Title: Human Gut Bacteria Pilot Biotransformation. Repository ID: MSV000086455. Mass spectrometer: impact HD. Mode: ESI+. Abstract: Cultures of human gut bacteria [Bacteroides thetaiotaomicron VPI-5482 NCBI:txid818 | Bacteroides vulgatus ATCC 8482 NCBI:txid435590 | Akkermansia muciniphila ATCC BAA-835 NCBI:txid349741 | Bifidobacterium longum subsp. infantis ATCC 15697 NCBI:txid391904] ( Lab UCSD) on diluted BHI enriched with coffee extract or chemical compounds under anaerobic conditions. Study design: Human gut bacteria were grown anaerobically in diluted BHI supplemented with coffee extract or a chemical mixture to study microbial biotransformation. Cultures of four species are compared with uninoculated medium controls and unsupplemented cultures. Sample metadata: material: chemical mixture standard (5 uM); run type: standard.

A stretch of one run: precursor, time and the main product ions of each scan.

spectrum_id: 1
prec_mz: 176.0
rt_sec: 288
mass: [86.0, 95.0, 96.0, 99.4, 101.0, 104.0, 108.4, 116.0, 117.0, 117.5, 118.0, 118.5, 125.0, 126.5]
ab: [183, 772, 57, 65, 56, 291, 501, 350, 58, 999, 62, 118, 329, 92]

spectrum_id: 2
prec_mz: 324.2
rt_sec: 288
mass: [107.0, 133.0, 135.0, 136.0, 168.9, 168.9, 170.9, 186.9, 187.0, 187.9, 188.9, 202.0, 246.9, 248.9]
ab: [36, 72, 999, 145, 164, 40, 57, 356, 42, 37, 118, 43, 53, 42]

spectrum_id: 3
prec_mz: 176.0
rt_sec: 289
mass: [86.0, 95.0, 99.4, 104.0, 107.0, 108.5, 116.0, 117.0, 117.5, 118.0, 118.5, 125.0, 126.5, 146.0]
ab: [101, 340, 67, 128, 56, 420, 729, 77, 999, 71, 87, 521, 130, 183]

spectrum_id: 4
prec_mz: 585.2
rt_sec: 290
mass: [387.1, 405.2, 423.2, 424.2, 429.1, 447.1, 448.2, 449.1, 465.2, 466.2, 467.2, 483.2, 507.2, 525.2]
ab: [50, 140, 124, 33, 35, 209, 49, 38, 999, 268, 127, 52, 72, 81]

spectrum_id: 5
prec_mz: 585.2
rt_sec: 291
mass: [177.0, 385.1, 387.1, 405.2, 423.2, 427.1, 429.1, 447.2, 448.1, 449.1, 465.2, 466.2, 467.2, 507.2]
ab: [48, 50, 43, 117, 117, 39, 50, 344, 107, 51, 999, 200, 39, 86]

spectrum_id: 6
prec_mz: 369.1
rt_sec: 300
mass: [117.0, 145.0, 146.0, 149.0, 151.0, 161.0, 177.0, 178.0, 221.0, 225.1, 249.0, 253.1, 285.1, 289.1]
ab: [117, 565, 61, 108, 54, 142, 999, 183, 82, 79, 48, 161, 130, 58]

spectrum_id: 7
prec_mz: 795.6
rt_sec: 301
mass: [97.0, 337.1, 547.2, 795.5]
ab: [27, 39, 45, 999]

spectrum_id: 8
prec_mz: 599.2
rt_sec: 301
mass: [177.0, 288.0, 295.1, 419.2, 437.2, 461.2, 462.2, 463.2, 479.2, 480.2, 481.2, 482.2, 497.2, 539.2]
ab: [93, 42, 48, 142, 121, 415, 48, 46, 999, 241, 62, 57, 62, 86]

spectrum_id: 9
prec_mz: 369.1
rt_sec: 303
mass: [117.0, 134.9, 136.9, 137.0, 145.0, 149.0, 151.0, 161.0, 170.9, 177.0, 178.0, 253.1, 285.1, 289.1]
ab: [144, 43, 40, 45, 594, 47, 81, 215, 78, 999, 127, 111, 251, 85]

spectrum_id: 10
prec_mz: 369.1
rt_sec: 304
mass: [145.0, 146.0, 149.0, 151.0, 161.0, 170.9, 175.0, 177.0, 178.0, 188.9, 190.9, 253.1, 285.1, 286.1]
ab: [543, 127, 96, 63, 192, 62, 56, 999, 122, 71, 62, 140, 170, 60]

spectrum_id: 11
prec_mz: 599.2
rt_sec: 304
mass: [287.0, 288.0, 419.2, 420.2, 437.2, 443.1, 461.2, 462.2, 479.2, 480.2, 481.2, 519.3, 521.2, 539.2]
ab: [68, 101, 211, 48, 79, 73, 527, 118, 999, 200, 115, 65, 77, 55]

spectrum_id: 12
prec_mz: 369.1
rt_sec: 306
mass: [89.0, 117.0, 136.0, 145.0, 149.0, 151.0, 152.9, 161.0, 177.0, 178.0, 225.1, 250.9, 253.1, 285.1]
ab: [54, 103, 70, 695, 87, 94, 64, 132, 999, 188, 77, 55, 150, 159]

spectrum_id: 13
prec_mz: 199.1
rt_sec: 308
mass: [105.0, 130.0, 131.0, 132.0, 156.0, 157.0, 158.0, 162.0, 184.0, 185.0, 199.1]
ab: [94, 32, 58, 37, 44, 148, 44, 42, 999, 134, 918]

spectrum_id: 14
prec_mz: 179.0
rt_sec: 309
mass: [86.0, 95.0, 96.0, 97.0, 101.0, 104.0, 108.5, 109.5, 117.0, 117.5, 118.5, 119.5, 125.0, 126.0]
ab: [72, 298, 110, 68, 999, 120, 98, 91, 71, 198, 169, 76, 90, 72]

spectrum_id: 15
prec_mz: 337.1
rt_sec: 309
mass: [98.9, 101.9, 116.9, 119.9, 137.9, 155.9, 177.0, 179.9, 195.0, 197.0, 197.9, 215.0, 216.0, 337.1]
ab: [214, 359, 172, 243, 139, 152, 126, 285, 310, 146, 766, 109, 999, 126]

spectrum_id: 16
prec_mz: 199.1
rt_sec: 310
mass: [105.0, 130.0, 131.0, 132.0, 142.0, 155.0, 156.0, 157.0, 158.0, 182.0, 183.0, 184.0, 185.0, 199.1]
ab: [138, 37, 74, 31, 28, 29, 62, 177, 61, 71, 28, 938, 52, 999]

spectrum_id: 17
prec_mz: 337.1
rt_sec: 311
mass: [98.9, 101.9, 116.9, 119.9, 135.0, 137.9, 155.9, 177.0, 179.9, 195.0, 197.0, 197.9, 199.0, 216.0]
ab: [233, 557, 212, 201, 151, 128, 170, 123, 317, 220, 150, 775, 105, 999]

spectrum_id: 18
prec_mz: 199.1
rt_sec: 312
mass: [105.0, 131.0, 156.0, 157.0, 158.0, 159.0, 182.0, 183.0, 184.0, 185.0, 199.1]
ab: [73, 60, 56, 66, 69, 29, 66, 29, 774, 128, 999]

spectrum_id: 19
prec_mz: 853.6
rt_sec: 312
mass: [155.0, 177.0, 523.2, 853.5, 853.6]
ab: [44, 42, 49, 259, 999]

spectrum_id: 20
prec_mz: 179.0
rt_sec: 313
mass: [87.0, 95.0, 96.0, 101.0, 104.0, 108.5, 109.4, 110.4, 116.0, 117.0, 117.5, 118.0, 118.5, 119.5]
ab: [53, 250, 100, 999, 67, 130, 147, 68, 68, 80, 202, 110, 189, 86]

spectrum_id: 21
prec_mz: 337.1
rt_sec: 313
mass: [98.9, 101.9, 116.9, 119.9, 137.9, 155.9, 177.0, 179.0, 179.9, 195.0, 197.0, 197.9, 216.0, 337.1]
ab: [172, 416, 115, 201, 209, 113, 161, 157, 350, 157, 156, 763, 999, 155]

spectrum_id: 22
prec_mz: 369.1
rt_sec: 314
mass: [117.0, 136.0, 137.0, 145.0, 146.0, 149.0, 161.0, 177.0, 178.0, 219.0, 239.1, 253.1, 254.1, 285.1]
ab: [78, 121, 107, 999, 74, 132, 323, 989, 73, 60, 58, 182, 81, 233]

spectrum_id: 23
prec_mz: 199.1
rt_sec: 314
mass: [105.0, 130.0, 131.0, 156.0, 157.0, 158.0, 172.1, 184.0, 185.0, 199.1]
ab: [44, 63, 51, 54, 139, 71, 33, 947, 111, 999]

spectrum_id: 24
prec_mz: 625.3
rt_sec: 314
mass: [239.1, 257.1, 258.1, 294.1, 414.0, 476.0, 478.0, 540.0, 541.0, 558.0, 622.0, 623.0, 625.3, 625.4]
ab: [82, 144, 41, 42, 55, 51, 69, 91, 53, 42, 999, 221, 44, 154]

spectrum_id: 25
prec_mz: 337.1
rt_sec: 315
mass: [98.9, 101.9, 119.9, 137.9, 147.0, 155.9, 177.0, 179.9, 195.0, 197.0, 197.9, 213.0, 216.0, 258.0]
ab: [189, 399, 234, 126, 121, 110, 200, 384, 193, 130, 665, 129, 999, 98]

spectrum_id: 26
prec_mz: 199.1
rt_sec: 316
mass: [105.0, 130.0, 131.0, 156.0, 157.0, 158.0, 182.0, 183.1, 184.0, 185.0, 186.1, 199.1]
ab: [30, 34, 101, 56, 88, 59, 84, 57, 999, 135, 44, 870]

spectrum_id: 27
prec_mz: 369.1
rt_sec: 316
mass: [117.0, 121.0, 135.0, 145.0, 146.0, 161.0, 162.0, 177.0, 178.0, 219.0, 250.9, 253.1, 254.1, 285.1]
ab: [66, 45, 46, 719, 46, 104, 54, 999, 65, 59, 47, 86, 61, 133]

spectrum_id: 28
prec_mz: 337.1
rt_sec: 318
mass: [98.9, 101.9, 116.9, 119.9, 137.9, 147.0, 177.0, 179.0, 179.9, 181.0, 195.0, 197.9, 216.0, 337.1]
ab: [159, 384, 135, 205, 132, 128, 124, 104, 533, 100, 118, 716, 999, 122]

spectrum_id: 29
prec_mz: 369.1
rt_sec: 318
mass: [129.0, 136.0, 145.0, 146.0, 149.0, 154.9, 161.0, 177.0, 178.0, 219.0, 225.1, 250.9, 253.1, 285.1]
ab: [36, 35, 579, 47, 37, 38, 208, 999, 84, 55, 50, 35, 157, 81]

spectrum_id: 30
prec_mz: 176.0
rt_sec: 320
mass: [86.0, 95.0, 99.4, 104.0, 107.0, 108.5, 116.0, 117.0, 117.5, 118.0, 118.5, 125.0, 126.5, 146.0]
ab: [111, 354, 62, 125, 65, 367, 608, 64, 999, 63, 110, 531, 134, 121]

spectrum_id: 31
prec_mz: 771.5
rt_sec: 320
mass: [101.0, 177.1, 187.0, 771.5]
ab: [6, 5, 8, 999]

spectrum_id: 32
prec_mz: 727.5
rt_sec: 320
mass: [337.1, 727.5]
ab: [7, 999]

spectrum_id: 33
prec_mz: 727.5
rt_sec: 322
mass: [337.1, 727.5]
ab: [5, 999]

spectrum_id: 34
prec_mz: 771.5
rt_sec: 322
mass: [115.0, 229.0, 292.2, 375.2, 523.5, 771.5, 771.6]
ab: [7, 12, 8, 7, 7, 999, 13]

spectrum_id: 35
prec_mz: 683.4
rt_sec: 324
mass: [262.9, 337.1, 365.1, 371.2, 459.3, 519.2, 683.4]
ab: [5, 7, 6, 5, 7, 6, 999]

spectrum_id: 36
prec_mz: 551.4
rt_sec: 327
mass: [79.0, 171.0, 251.0, 287.1, 307.1, 308.1, 309.1, 363.2, 364.2, 385.2, 419.2, 420.2, 475.3, 551.4]
ab: [9, 9, 46, 13, 185, 34, 9, 364, 52, 13, 122, 34, 29, 999]

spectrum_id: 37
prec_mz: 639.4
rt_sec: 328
mass: [105.0, 105.0, 128.9, 132.9, 187.0, 229.0, 337.1, 343.2, 523.5, 637.1, 639.4]
ab: [10, 12, 16, 11, 27, 19, 21, 10, 15, 14, 999]

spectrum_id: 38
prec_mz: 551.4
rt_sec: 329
mass: [128.9, 202.9, 251.0, 307.1, 308.1, 363.2, 364.2, 365.2, 419.2, 420.2, 465.2, 475.3, 477.3, 551.4]
ab: [17, 17, 110, 396, 42, 729, 153, 15, 212, 47, 19, 45, 17, 999]

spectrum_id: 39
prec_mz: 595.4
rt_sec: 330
mass: [104.9, 123.0, 128.9, 287.0, 288.0, 289.0, 327.3, 519.3, 520.3, 595.4]
ab: [15, 12, 13, 85, 22, 13, 13, 48, 25, 999]

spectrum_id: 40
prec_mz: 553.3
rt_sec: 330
mass: [229.0, 251.0, 252.0, 307.1, 308.1, 363.2, 364.2, 365.2, 419.2, 420.2, 475.3, 476.3, 551.4, 553.4]
ab: [22, 163, 27, 437, 89, 999, 217, 22, 243, 86, 46, 19, 696, 54]

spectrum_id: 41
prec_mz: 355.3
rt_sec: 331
mass: [139.0, 147.0, 151.0, 153.0, 162.1, 179.0, 195.1, 214.9, 315.1, 343.2, 344.2, 355.3]
ab: [147, 44, 86, 59, 42, 141, 333, 41, 57, 501, 54, 999]

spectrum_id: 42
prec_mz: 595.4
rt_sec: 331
mass: [96.9, 105.0, 181.1, 251.0, 269.0, 287.0, 288.0, 289.0, 310.3, 337.1, 519.3, 520.3, 521.3, 595.4]
ab: [33, 24, 24, 28, 33, 163, 81, 37, 49, 39, 245, 66, 35, 999]

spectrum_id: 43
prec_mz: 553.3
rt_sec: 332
mass: [147.1, 251.0, 252.0, 307.1, 308.1, 363.2, 364.2, 365.2, 381.2, 419.2, 420.2, 475.3, 551.4, 553.4]
ab: [16, 182, 19, 481, 76, 999, 230, 60, 19, 312, 64, 76, 348, 27]

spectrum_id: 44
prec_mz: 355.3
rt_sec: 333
mass: [132.9, 161.1, 315.1, 343.2, 355.3]
ab: [31, 31, 34, 136, 999]

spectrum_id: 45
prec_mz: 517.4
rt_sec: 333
mass: [104.9, 187.0, 199.1, 269.0, 515.3, 517.4]
ab: [67, 57, 36, 67, 38, 999]

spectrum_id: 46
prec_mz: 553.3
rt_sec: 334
mass: [79.0, 251.0, 252.0, 307.1, 308.1, 355.1, 363.2, 364.2, 365.2, 419.2, 420.2, 475.3, 550.6, 551.3]
ab: [20, 192, 34, 582, 127, 17, 999, 184, 21, 226, 63, 52, 18, 77]

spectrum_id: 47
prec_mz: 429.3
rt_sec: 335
mass: [104.9, 187.0, 269.0, 324.3, 429.3]
ab: [93, 43, 39, 43, 999]

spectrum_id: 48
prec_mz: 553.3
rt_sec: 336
mass: [79.0, 251.0, 252.0, 307.1, 308.1, 363.2, 364.2, 365.2, 419.2, 420.2, 421.2, 475.3, 476.3, 551.4]
ab: [17, 222, 29, 503, 83, 999, 245, 35, 253, 72, 16, 55, 26, 18]

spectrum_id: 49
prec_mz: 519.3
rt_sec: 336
mass: [128.9, 189.0, 229.0, 251.1, 299.0, 517.4, 519.3, 519.4]
ab: [9, 5, 5, 6, 5, 60, 999, 9]

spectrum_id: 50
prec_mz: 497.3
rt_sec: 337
mass: [253.0, 269.0, 269.1, 309.1, 363.2, 364.2, 365.2, 367.2, 385.1, 441.2, 442.2, 497.3]
ab: [32, 25, 21, 24, 30, 55, 60, 27, 28, 395, 69, 999]

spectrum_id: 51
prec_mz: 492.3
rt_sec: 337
mass: [184.9, 251.0, 252.0, 307.1, 308.1, 363.2, 364.2, 365.2, 381.2, 419.2, 420.2, 421.2, 475.3, 489.4]
ab: [19, 276, 23, 675, 103, 999, 331, 24, 22, 215, 64, 17, 36, 17]

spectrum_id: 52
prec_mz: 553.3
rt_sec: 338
mass: [251.0, 252.0, 307.1, 308.1, 309.1, 325.1, 363.2, 364.2, 365.2, 381.2, 419.2, 420.2, 475.3, 476.3]
ab: [200, 29, 599, 89, 20, 13, 999, 241, 32, 23, 250, 64, 58, 14]

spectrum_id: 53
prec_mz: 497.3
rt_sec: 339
mass: [167.0, 249.0, 308.1, 364.2, 365.2, 385.1, 441.2, 442.2, 495.3, 497.3]
ab: [43, 30, 53, 46, 36, 35, 250, 96, 39, 999]

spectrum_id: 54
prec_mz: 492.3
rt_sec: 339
mass: [147.1, 251.0, 252.0, 307.1, 308.1, 363.2, 364.2, 365.2, 413.3, 419.2, 420.2, 475.3, 476.3, 489.4]
ab: [31, 357, 25, 659, 160, 999, 207, 41, 24, 222, 84, 56, 30, 24]

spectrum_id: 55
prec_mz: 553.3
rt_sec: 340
mass: [147.1, 251.0, 307.1, 308.1, 325.1, 363.2, 364.2, 365.2, 381.2, 419.2, 420.2, 421.2, 475.3, 476.3]
ab: [13, 248, 581, 110, 12, 999, 169, 30, 13, 261, 67, 16, 44, 27]

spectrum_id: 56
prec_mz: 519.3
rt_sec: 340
mass: [128.9, 177.0, 187.0, 229.0, 345.2, 517.4, 519.3]
ab: [26, 15, 17, 20, 15, 84, 999]

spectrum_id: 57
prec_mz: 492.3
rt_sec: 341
mass: [104.9, 128.9, 251.0, 252.0, 307.1, 307.1, 308.1, 363.2, 364.2, 365.2, 419.2, 420.2, 475.3, 489.4]
ab: [32, 40, 357, 70, 47, 496, 93, 999, 191, 44, 166, 99, 54, 42]

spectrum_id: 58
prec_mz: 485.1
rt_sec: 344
mass: [184.9, 194.1, 223.0, 225.0, 237.1, 300.0, 301.0, 485.1]
ab: [58, 52, 54, 148, 52, 64, 138, 999]

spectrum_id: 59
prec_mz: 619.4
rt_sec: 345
mass: [337.1, 394.0, 396.0, 414.0, 416.0, 417.0, 456.0, 476.0, 478.0, 540.0, 558.0, 616.6, 617.6, 619.4]
ab: [31, 17, 13, 18, 19, 18, 39, 23, 43, 120, 45, 13, 11, 999]

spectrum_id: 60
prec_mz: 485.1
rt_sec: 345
mass: [89.0, 170.9, 223.0, 224.0, 225.0, 226.0, 285.0, 299.0, 300.0, 301.0, 485.1]
ab: [68, 24, 37, 40, 107, 23, 25, 33, 54, 88, 999]

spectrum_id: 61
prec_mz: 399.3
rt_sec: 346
mass: [80.9, 136.9, 150.0, 283.2, 399.2, 399.3]
ab: [15, 14, 14, 220, 20, 999]

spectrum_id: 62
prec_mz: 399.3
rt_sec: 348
mass: [283.2, 284.2, 399.3]
ab: [146, 10, 999]

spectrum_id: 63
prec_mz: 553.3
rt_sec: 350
mass: [251.0, 307.1, 308.1, 363.2, 364.2, 365.2, 404.2, 419.2, 420.2, 421.2, 475.3, 550.6, 551.4, 551.6]
ab: [189, 643, 117, 999, 254, 43, 26, 248, 77, 41, 127, 69, 32, 43]

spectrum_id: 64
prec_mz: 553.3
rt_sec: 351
mass: [79.0, 128.9, 184.9, 251.0, 252.0, 307.1, 308.1, 363.2, 364.2, 419.2, 420.2, 475.3, 550.6, 551.6]
ab: [40, 51, 26, 114, 58, 485, 95, 999, 234, 195, 70, 108, 94, 46]

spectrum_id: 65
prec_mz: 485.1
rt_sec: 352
mass: [140.8, 142.9, 184.9, 431.3, 482.3, 482.3, 485.1]
ab: [210, 210, 228, 206, 219, 200, 999]

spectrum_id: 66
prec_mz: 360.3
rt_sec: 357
mass: [79.0, 81.0, 105.0, 111.0, 114.0, 128.1, 135.1, 139.1, 149.1, 240.2, 247.2, 265.2, 282.3, 283.3]
ab: [999, 86, 93, 82, 158, 85, 152, 111, 82, 86, 184, 221, 451, 112]

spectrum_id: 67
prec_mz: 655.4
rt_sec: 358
mass: [199.1, 267.1, 325.2, 326.2, 376.3, 378.3, 419.1, 419.2, 437.1, 438.1, 451.1, 653.3, 655.3, 655.4]
ab: [17, 16, 106, 33, 43, 17, 14, 14, 31, 24, 24, 14, 14, 999]

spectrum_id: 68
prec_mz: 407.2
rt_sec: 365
mass: [105.0, 149.0, 184.9, 277.1, 323.1, 325.2, 326.2]
ab: [69, 55, 232, 56, 66, 999, 192]

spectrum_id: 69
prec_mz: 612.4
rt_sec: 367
mass: [229.0, 266.9, 284.1, 390.9, 529.3, 531.0, 610.3, 612.3, 612.4]
ab: [33, 30, 28, 27, 27, 29, 27, 28, 999]

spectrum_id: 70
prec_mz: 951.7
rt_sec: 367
mass: [337.1, 951.5, 951.6, 951.7]
ab: [56, 51, 76, 999]

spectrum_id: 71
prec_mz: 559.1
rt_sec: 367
mass: [184.9, 223.0, 224.0, 225.0, 227.0, 285.0, 299.0, 300.0, 301.0, 357.1, 358.1, 559.1, 559.4, 559.5]
ab: [54, 64, 34, 90, 51, 38, 43, 45, 68, 131, 51, 999, 162, 122]

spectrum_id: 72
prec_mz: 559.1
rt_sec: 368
mass: [184.9, 223.0, 224.0, 225.0, 227.0, 285.0, 299.0, 301.0, 356.1, 357.1, 358.1, 559.1, 559.4, 559.5]
ab: [51, 95, 36, 64, 37, 27, 61, 91, 28, 83, 31, 999, 92, 66]

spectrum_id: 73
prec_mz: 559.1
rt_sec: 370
mass: [223.0, 224.0, 225.0, 226.0, 227.0, 285.0, 287.0, 299.0, 300.0, 301.0, 357.1, 358.1, 559.1, 559.4]
ab: [91, 60, 94, 46, 47, 51, 73, 68, 55, 99, 131, 47, 999, 188]

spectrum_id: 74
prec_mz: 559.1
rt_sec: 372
mass: [223.0, 224.0, 225.0, 227.0, 287.0, 299.0, 300.0, 301.0, 356.1, 357.1, 358.1, 559.1, 559.4, 559.5]
ab: [105, 51, 85, 58, 58, 78, 40, 93, 40, 119, 41, 795, 999, 51]

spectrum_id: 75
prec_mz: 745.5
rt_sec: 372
mass: [266.9, 269.0, 301.2, 309.3, 310.3, 346.8, 462.7, 524.5, 603.5, 628.3, 687.4, 743.5, 745.4, 745.5]
ab: [8, 7, 8, 10, 14, 6, 7, 8, 7, 6, 7, 6, 13, 999]

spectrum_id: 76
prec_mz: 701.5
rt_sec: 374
mass: [193.0, 229.0, 244.9, 337.1, 346.8, 355.1, 523.5, 524.5, 559.1, 560.1, 563.5, 564.5, 698.5, 701.5]
ab: [8, 8, 8, 12, 14, 12, 34, 20, 19, 10, 31, 9, 8, 999]

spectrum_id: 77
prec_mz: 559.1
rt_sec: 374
mass: [184.9, 223.0, 224.0, 225.0, 227.0, 229.0, 287.0, 299.0, 301.0, 357.1, 358.1, 559.1, 559.4, 559.5]
ab: [63, 37, 77, 46, 48, 39, 35, 52, 59, 94, 53, 923, 999, 95]

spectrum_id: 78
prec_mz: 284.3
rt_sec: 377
mass: [88.0, 97.1, 102.0, 116.1, 121.1, 284.3, 284.3]
ab: [61, 61, 79, 65, 46, 959, 999]

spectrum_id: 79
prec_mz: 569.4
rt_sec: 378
mass: [104.9, 149.1, 177.0, 184.9, 187.0, 195.1, 266.9, 302.8, 569.4]
ab: [14, 14, 21, 76, 14, 16, 35, 21, 999]

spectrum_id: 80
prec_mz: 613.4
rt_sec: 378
mass: [184.9, 226.9, 266.9, 285.8, 611.4, 613.4]
ab: [42, 19, 15, 17, 14, 999]

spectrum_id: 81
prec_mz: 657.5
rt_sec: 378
mass: [105.0, 184.9, 266.9, 285.1, 346.8, 381.3, 429.2, 430.2, 519.3, 657.5]
ab: [24, 64, 31, 30, 25, 32, 22, 20, 40, 999]

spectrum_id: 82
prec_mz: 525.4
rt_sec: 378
mass: [107.9, 123.1, 184.9, 346.8, 381.3, 525.4]
ab: [46, 37, 243, 36, 88, 999]

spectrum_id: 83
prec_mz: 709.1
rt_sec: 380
mass: [181.1, 184.9, 266.9, 269.0, 301.0, 355.1, 357.1, 381.3, 705.5, 706.5, 706.5, 707.2, 707.5, 709.2]
ab: [52, 153, 50, 57, 45, 65, 76, 51, 70, 45, 75, 83, 72, 999]

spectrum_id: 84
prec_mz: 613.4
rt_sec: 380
mass: [165.1, 184.9, 226.9, 229.0, 242.8, 266.9, 284.8, 337.1, 344.8, 346.8, 611.4, 613.4]
ab: [19, 78, 27, 40, 22, 25, 26, 21, 26, 32, 21, 999]

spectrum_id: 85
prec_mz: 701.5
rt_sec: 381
mass: [184.9, 223.0, 229.0, 285.0, 299.0, 346.8, 355.1, 356.1, 359.0, 381.3, 523.5, 524.5, 563.5, 701.5]
ab: [50, 65, 49, 52, 142, 49, 200, 116, 50, 58, 303, 49, 104, 999]

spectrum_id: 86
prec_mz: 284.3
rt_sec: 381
mass: [116.1, 284.3, 284.3]
ab: [36, 999, 544]

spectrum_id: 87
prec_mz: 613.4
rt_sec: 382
mass: [184.9, 229.0, 242.8, 269.8, 337.1, 346.8, 613.4]
ab: [160, 55, 41, 40, 42, 60, 999]

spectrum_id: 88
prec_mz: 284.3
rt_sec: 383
mass: [97.1, 116.1, 153.0, 161.0, 284.3, 284.3]
ab: [31, 55, 29, 21, 999, 481]

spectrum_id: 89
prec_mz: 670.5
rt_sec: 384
mass: [302.8, 346.8, 446.7, 597.2, 610.9, 670.5]
ab: [60, 65, 60, 56, 42, 999]

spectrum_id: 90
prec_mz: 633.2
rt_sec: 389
mass: [223.0, 224.0, 225.0, 286.0, 287.0, 299.0, 301.0, 355.1, 356.1, 357.1, 358.1, 360.0, 361.0, 633.2]
ab: [96, 43, 60, 38, 41, 98, 71, 51, 69, 129, 45, 44, 67, 999]

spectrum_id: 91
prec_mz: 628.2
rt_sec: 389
mass: [167.0, 223.0, 224.0, 225.0, 285.0, 299.0, 300.0, 355.1, 356.1, 357.1, 359.0, 360.0, 371.1, 429.1]
ab: [98, 655, 111, 241, 401, 578, 146, 999, 330, 177, 312, 96, 280, 107]
